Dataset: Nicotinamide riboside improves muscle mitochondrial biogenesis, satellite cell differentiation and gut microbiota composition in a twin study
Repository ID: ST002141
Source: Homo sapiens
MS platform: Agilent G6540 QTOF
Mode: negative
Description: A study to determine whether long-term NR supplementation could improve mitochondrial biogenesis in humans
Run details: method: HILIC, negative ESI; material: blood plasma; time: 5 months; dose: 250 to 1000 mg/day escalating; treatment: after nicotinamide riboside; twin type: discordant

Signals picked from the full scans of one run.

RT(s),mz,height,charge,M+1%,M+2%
75,362.994,8.1e2,-,-,-
75,476.995,1.0e3,-,-,-
75,879.010,8.7e2,-,-,-
75,923.005,8.1e2,-,-,-
76,314.991,1.2e3,-,-,-
76,555.000,1.2e3,-,-,-
76,439.000,1.0e3,-,-,-
76,606.997,9.0e2,-,-,-
76,753.001,8.4e2,-,-,-
76,431.004,8.1e2,-,-,-
76,519.003,7.8e2,-,-,-
76,1091.720,1.2e3,-,-,-
76,562.998,1.2e3,-,-,-
76,418.989,9.9e2,-,-,-
76,487.002,9.9e2,-,-,-
76,627.006,9.7e2,-,-,-
76,280.985,9.2e2,-,-,-
76,1111.692,8.8e2,1,58,-
76,671.002,8.0e2,-,-,-
77,564.998,1.2e3,-,-,-
77,446.996,9.6e2,-,-,-
77,306.999,8.6e2,-,-,-
77,583.000,8.4e2,-,-,-
77,557.005,8.3e2,-,-,-
77,298.994,7.9e2,-,-,-
78,384.992,9.9e2,-,-,-
78,633.003,9.4e2,-,-,-
78,286.989,9.1e2,-,-,-
78,815.006,7.9e2,-,-,-
78,556.317,1.2e3,-,-,-
78,296.997,1.1e3,-,-,-
78,605.003,1.0e3,-,-,-
78,823.003,8.5e2,-,-,-
78,460.994,8.3e2,-,-,-
79,394.994,1.1e3,-,-,-
79,456.995,1.1e3,-,-,-
79,701.006,8.0e2,-,-,-
79,291.001,8.0e2,-,-,-
79,373.000,1.0e3,-,-,-
79,352.996,8.7e2,-,-,-
79,495.002,8.6e2,-,-,-
79,378.988,8.2e2,-,-,-
79,328.996,7.9e2,-,-,-
80,505.002,1.1e3,-,-,-
80,522.997,1.1e3,-,-,-
80,556.998,1.1e3,-,-,-
80,529.009,9.7e2,-,-,-
80,634.997,8.3e2,-,-,-
80,729.007,8.1e2,-,-,-
81,1554.999,1.2e3,-,-,-
81,468.995,1.1e3,-,-,-
81,474.996,1.0e3,-,-,-
81,288.995,9.6e2,-,-,-
81,386.987,8.7e2,-,-,-
81,610.999,8.4e2,-,-,-
81,689.009,8.1e2,-,-,-
81,659.004,8.0e2,-,-,-
81,484.998,1.2e3,-,-,-
81,368.993,1.2e3,-,-,-
81,464.998,1.0e3,-,-,-
81,528.996,1.0e3,-,-,-
81,479.003,1.0e3,-,-,-
81,569.005,1.0e3,-,-,-
81,592.999,9.3e2,-,-,-
81,588.999,9.2e2,-,-,-
81,747.005,9.1e2,-,-,-
81,510.996,8.8e2,-,-,-
82,302.990,1.1e3,-,-,-
82,348.992,9.5e2,-,-,-
82,1103.649,8.7e2,-,-,-
82,725.005,8.4e2,-,-,-
82,486.993,8.2e2,-,-,-
83,421.001,1.0e3,-,-,-
83,596.357,1.0e3,-,-,-
83,454.993,9.1e2,-,-,-
83,719.002,8.5e2,-,-,-
83,827.008,8.1e2,-,-,-
83,513.003,8.0e2,-,-,-
84,453.002,1.1e3,-,-,-
84,668.999,1.1e3,-,-,-
84,519.001,8.7e2,-,-,-
84,549.004,1.1e3,-,-,-
84,466.997,1.0e3,-,-,-
84,573.002,1.0e3,-,-,-
84,781.007,8.7e2,-,-,-
84,829.005,8.2e2,-,-,-
85,262.994,1.1e3,-,-,-
85,424.993,1.1e3,-,-,-
85,388.998,1.1e3,-,-,-
85,735.007,9.7e2,-,-,-
85,683.004,9.1e2,-,-,-
85,224.997,9.0e2,-,-,-
85,632.995,8.3e2,-,-,-
85,330.994,7.9e2,-,-,-
86,434.994,1.2e3,-,-,-
86,226.991,1.2e3,-,-,-
86,89.024,1.2e3,-,-,-
86,672.999,1.2e3,-,-,-
86,256.989,1.1e3,-,-,-
86,552.998,1.1e3,-,-,-
86,384.996,1.0e3,-,-,-
86,746.995,8.9e2,-,-,-
86,578.995,8.7e2,-,-,-
86,168.990,8.3e2,-,-,-
86,619.007,1.2e3,-,-,-
86,789.008,1.1e3,-,-,-
86,550.998,1.1e3,-,-,-
86,467.003,1.0e3,-,-,-
86,461.001,1.0e3,-,-,-
86,653.001,9.4e2,-,-,-
86,703.005,8.7e2,-,-,-
86,739.005,8.7e2,-,-,-
86,543.004,7.9e2,-,-,-
86,764.999,7.8e2,-,-,-
87,574.996,1.1e3,-,-,-
87,572.995,1.0e3,-,-,-
87,380.998,9.5e2,-,-,-
87,414.996,9.4e2,-,-,-
87,364.998,8.9e2,-,-,-
87,721.006,8.5e2,-,-,-
87,737.003,8.4e2,-,-,-
87,296.994,7.9e2,-,-,-
87,410.995,1.2e3,-,-,-
87,532.996,1.2e3,-,-,-
87,631.000,1.1e3,-,-,-
87,677.000,1.1e3,-,-,-
87,508.999,1.1e3,-,-,-
87,404.990,1.0e3,-,-,-
87,354.991,1.0e3,-,-,-
87,187.042,9.9e2,-,-,-
87,444.992,9.3e2,-,-,-
87,580.286,8.4e2,-,-,-
88,346.996,1.0e3,-,-,-
88,556.325,9.9e2,-,-,-
88,667.000,9.6e2,-,-,-
88,364.990,8.9e2,-,-,-
89,176.999,1.0e3,-,-,-
89,274.993,9.8e2,-,-,-
89,436.997,9.6e2,-,-,-
89,342.991,9.5e2,-,-,-
89,428.995,9.4e2,-,-,-
89,502.991,9.4e2,-,-,-
89,449.002,9.3e2,-,-,-
89,713.002,9.2e2,-,-,-
89,455.000,8.8e2,-,-,-
89,418.995,1.2e3,-,-,-
89,314.995,1.2e3,-,-,-
89,300.997,1.1e3,-,-,-
89,534.997,1.1e3,-,-,-
89,386.992,1.1e3,-,-,-
89,382.998,9.8e2,-,-,-
89,402.997,9.1e2,-,-,-
89,895.008,8.9e2,-,-,-
89,693.003,8.1e2,-,-,-
89,869.016,8.0e2,-,-,-
89,821.008,7.9e2,-,-,-
90,508.994,1.1e3,-,-,-
90,619.000,1.1e3,-,-,-
90,599.002,1.0e3,-,-,-
90,560.993,1.0e3,-,-,-
90,447.002,1.0e3,-,-,-
90,405.002,9.2e2,-,-,-
90,745.002,9.2e2,-,-,-
90,911.003,9.1e2,-,-,-
90,548.218,8.9e2,-,-,-
90,488.992,8.9e2,-,-,-
90,861.003,8.4e2,-,-,-
90,574.250,1.2e3,-,-,-
90,307.001,1.1e3,-,-,-
90,296.998,1.1e3,-,-,-
90,729.013,9.1e2,-,-,-
90,695.003,8.5e2,-,-,-
91,222.765,1.1e3,-,-,-
91,418.991,1.1e3,-,-,-
91,685.004,9.8e2,-,-,-
91,569.003,9.6e2,-,-,-
91,486.994,9.5e2,-,-,-
91,698.999,9.5e2,-,-,-
91,306.997,9.4e2,-,-,-
91,80.917,9.3e2,-,-,-
91,859.011,9.1e2,-,-,-
91,795.005,8.3e2,-,-,-
91,787.002,8.0e2,-,-,-
92,671.004,1.0e3,-,-,-
92,536.997,9.9e2,-,-,-
92,607.001,9.8e2,-,-,-
92,663.004,9.6e2,-,-,-
92,256.990,9.0e2,-,-,-
92,731.002,8.9e2,-,-,-
92,809.005,8.3e2,-,-,-
92,899.005,8.1e2,-,-,-
92,352.993,1.0e3,-,-,-
92,711.004,9.7e2,-,-,-
92,426.994,9.0e2,-,-,-
92,504.994,8.1e2,-,-,-
92,682.992,8.1e2,-,-,-
92,398.997,8.0e2,-,-,-
93,420.998,1.2e3,-,-,-
93,448.996,1.0e3,-,-,-
93,558.998,8.9e2,-,-,-
